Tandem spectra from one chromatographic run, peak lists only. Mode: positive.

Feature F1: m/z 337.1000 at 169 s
  337.104	100
  314.748	7
  272.826	7
  263.286	7
  120.992	6
  99.044	7
  80.948	12
  73.029	10

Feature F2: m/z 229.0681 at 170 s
  229.069	100
  212.094	8
  181.951	8
  177.018	11
  153.890	8
  148.087	7
  132.066	9
  128.951	7
  104.071	9
  84.960	7
  68.938	5

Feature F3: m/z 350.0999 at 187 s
  350.100	100
  154.181	5
  87.044	18
  80.948	27

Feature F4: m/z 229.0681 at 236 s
  229.069	100
  212.091	7
  187.002	6
  183.804	4
  174.985	4
  132.066	4
  104.071	8
  94.919	4
  84.960	8
  65.014	4
  57.070	4

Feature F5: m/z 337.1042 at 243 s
  337.104	100
  80.948	2

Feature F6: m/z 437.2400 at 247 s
  437.236	100
  407.183	3
  149.024	4
  82.945	6
  80.948	21

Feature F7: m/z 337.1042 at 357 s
  337.103	100
  296.149	7
  80.948	22

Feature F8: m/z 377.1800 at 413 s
  377.178	100
  336.119	4
  156.138	4
  62.889	3
  57.070	12

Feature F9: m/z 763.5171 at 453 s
  101.071	100
  60.045	11
  59.061	39

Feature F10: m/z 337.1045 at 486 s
  337.103	100
  218.876	5
  90.977	11

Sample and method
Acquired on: Q Exactive
Preparation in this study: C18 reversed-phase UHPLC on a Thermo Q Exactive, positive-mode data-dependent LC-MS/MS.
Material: standard mix
Method: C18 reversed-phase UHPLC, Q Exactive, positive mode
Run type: standard
Study: EMP 500 Metabolomics
Repository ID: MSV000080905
